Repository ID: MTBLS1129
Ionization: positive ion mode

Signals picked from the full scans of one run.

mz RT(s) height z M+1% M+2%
305.566 455 7.9e4 1 34 -
259.170 455 7.2e4 1 17 -
288.239 455 7.2e4 1 10 -
717.682 455 6.7e4 1 15 -
221.154 455 6.6e4 1 14 -
806.565 455 4.8e4 1 34 -
235.169 455 4.0e4 1 18 -
327.215 455 2.8e4 1 32 -
782.570 455 5.4e5 1 36 -
725.554 455 4.0e5 1 34 18
703.577 455 3.6e5 1 34 16
808.582 455 2.5e5 1 36 -
786.599 455 1.6e5 1 34 -
361.166 455 1.6e5 1 20 32
349.211 455 1.5e5 1 16 2
780.551 455 1.1e5 1 35 -
832.583 455 5.6e4 - - -
768.581 455 4.2e4 1 29 -
118.064 455 2.7e4 - - -
760.586 456 3.7e5 1 33 6
758.569 456 6.8e4 1 32 -
788.615 456 5.1e4 1 34 -
270.279 456 3.0e4 1 17 -
756.551 456 3.0e4 - - -
359.166 456 2.3e4 1 22 -
368.426 457 5.3e4 1 24 3
715.393 457 3.6e4 1 45 -
282.277 457 2.9e4 1 21 -
331.263 459 2.6e5 1 18 2
375.226 460 2.6e4 1 20 -
281.247 461 4.4e4 - - -
794.591 461 2.5e4 1 28 59
782.569 461 9.2e5 1 37 11
725.554 461 7.4e5 1 34 17
263.237 461 6.8e5 1 14 1
808.582 461 4.6e5 1 35 -
810.596 461 2.0e5 1 29 8
780.551 461 2.0e5 1 34 -
337.169 461 1.6e5 1 16 33
245.227 461 1.6e5 1 16 -
832.584 461 1.0e5 1 38 26
806.564 461 7.5e4 1 34 -
768.581 461 6.2e4 1 32 -
756.551 461 5.1e4 - - -
804.552 461 3.4e4 1 35 -
754.539 461 3.2e4 1 37 -
782.851 461 3.1e4 1 6 -
319.193 461 2.9e4 1 17 -
725.830 461 2.6e4 1 8 -
325.211 462 3.5e4 1 18 -
766.572 462 3.1e4 1 38 -
850.552 462 3.1e4 1 37 9
313.273 464 4.5e4 1 15 -
510.354 467 2.8e4 1 22 -
282.222 468 9.3e4 1 19 -
512.501 468 3.1e4 - - -
307.264 471 8.2e4 1 18 2
363.183 471 2.4e4 1 23 36
90.507 473 3.9e4 - - -
139.987 474 1.0e5 - - -
141.983 475 3.2e4 1 18 -
494.362 479 2.6e5 1 20 -
516.344 479 8.2e4 1 22 -
125.986 480 2.8e4 - - -
333.278 481 3.4e4 1 20 -
675.542 481 5.2e4 1 34 8
406.330 481 1.5e5 1 20 3
338.342 481 8.8e4 1 20 3
488.358 482 3.2e4 1 25 -
540.534 482 2.4e4 1 34 6
198.185 484 7.2e4 - - -
395.220 485 2.7e4 1 21 38
782.565 489 1.3e6 1 41 10
725.554 489 9.6e5 1 32 18
808.582 489 6.3e5 1 36 -
780.551 489 2.8e5 1 36 -
810.596 489 2.2e5 1 29 7
723.539 489 1.6e5 1 41 -
832.578 489 1.4e5 1 35 25
697.523 489 1.2e5 1 31 6
806.564 489 1.1e5 1 34 -
756.551 489 8.6e4 1 26 -
768.580 489 7.6e4 1 35 11
804.549 489 5.6e4 1 36 -
782.849 489 4.6e4 1 8 -
754.537 489 4.4e4 1 34 -
766.569 489 3.8e4 1 38 -
537.340 489 3.8e4 - - -
850.551 489 3.6e4 1 35 9
828.549 489 3.4e4 1 38 -
581.366 489 3.1e4 1 28 6
725.830 489 3.1e4 1 9 -
701.557 489 3.0e4 1 52 -
794.591 489 2.8e4 1 27 64
493.312 489 4.7e4 1 21 -
449.288 489 4.2e4 - - -
778.538 489 2.5e4 1 33 -
197.173 491 2.3e4 - - -
196.171 493 2.1e5 - - -
310.310 493 2.7e4 1 20 -
284.295 493 3.5e4 1 17 -
473.300 494 1.0e5 1 18 3
451.318 494 5.0e4 1 21 3
561.412 511 3.5e4 1 30 -
605.438 511 3.0e4 1 32 -
517.386 511 2.7e4 1 28 6
413.266 515 6.0e5 1 19 2
391.284 515 5.8e4 1 24 7
413.472 515 2.6e4 1 7 -
338.342 525 1.7e5 1 17 2
279.094 540 4.3e4 1 12 -
279.094 570 4.5e4 1 16 -
111.091 631 2.5e4 1 9 -
124.088 631 5.1e5 - - -
125.085 631 3.5e4 - - -
102.128 634 3.5e4 1 8 -
144.984 635 1.9e6 1 3 45
413.266 635 4.5e4 1 22 -
147.103 635 3.8e4 - - -
361.234 635 2.3e4 - - -
103.956 635 1.2e6 1 1 40
493.312 635 9.7e4 1 22 -
537.341 635 9.0e4 1 22 4
449.289 635 7.9e4 1 22 -
581.367 635 7.0e4 1 25 -
405.261 635 6.3e4 1 19 -
625.392 635 4.6e4 - - -
118.121 635 3.4e4 - - -
106.059 635 2.9e4 - - -
226.952 635 6.7e4 - - -
165.113 635 4.4e4 - - -
158.963 635 3.5e4 - - -
669.416 635 2.5e4 1 29 -
850.551 636 4.0e5 1 34 8
876.569 636 2.8e5 1 36 -
878.581 636 1.4e5 1 29 -
848.542 636 1.3e5 1 36 -
349.183 636 7.7e4 1 12 -
230.141 636 6.9e4 - - -
261.130 636 5.2e4 - - -
305.155 636 4.8e4 1 11 -
874.552 636 4.1e4 - - -
822.530 636 4.0e4 1 33 -
900.563 636 3.6e4 - - -
782.565 636 2.1e6 1 38 28
808.582 636 1.5e6 1 37 -
810.596 636 9.6e5 1 29 26
780.551 636 5.9e5 1 37 -
806.564 636 2.7e5 1 36 -
756.551 636 2.3e5 - - -
832.578 636 2.1e5 1 33 -
834.593 636 1.5e5 - - -
804.550 636 1.4e5 - - -
727.570 636 1.3e5 - - -
725.548 636 1.2e5 - - -
798.542 636 1.2e5 - - -
754.538 636 1.0e5 1 34 -
782.849 636 7.0e4 - - -
766.571 636 5.0e4 - - -
826.565 636 4.3e4 - - -
830.563 636 4.1e4 - - -
816.578 636 3.8e4 1 41 -
860.610 636 3.0e4 1 41 30
818.594 636 2.6e4 - - -
214.918 636 3.2e5 - - -
768.578 636 1.4e5 1 27 -
794.600 636 9.7e4 1 27 -
239.966 636 6.3e4 - - -
786.881 636 5.7e4 - - -
344.876 636 5.4e4 - - -
836.609 636 3.9e4 1 35 -
474.831 636 3.7e4 - - -
776.554 636 3.6e4 1 51 106
838.631 636 3.5e4 1 48 -
717.587 636 2.5e4 - - -
494.810 636 2.4e4 - - -
760.586 636 3.5e6 1 34 6
786.600 636 2.4e6 1 37 -
758.567 636 1.1e6 1 33 -
788.615 636 1.1e6 1 29 6
734.568 636 4.0e5 1 33 6
703.572 636 2.8e5 1 37 -
399.769 636 2.6e5 2 38 -
705.587 636 2.1e5 1 34 7
746.598 636 2.0e5 1 35 13
732.554 636 1.6e5 1 34 -
412.776 636 1.6e5 2 43 -
813.679 636 1.6e5 1 48 16
478.329 636 1.5e5 1 22 -
752.556 636 1.5e5 - - -
760.863 636 1.1e5 - - -
744.582 636 9.3e4 1 44 -
506.359 636 9.3e4 1 25 -
398.762 636 9.2e4 2 38 -
413.787 636 8.0e4 2 49 -
772.611 636 7.6e4 1 40 106
731.600 636 7.0e4 - - -
504.345 636 6.3e4 1 22 -
371.264 636 6.3e4 2 49 -
372.270 636 5.1e4 - - -
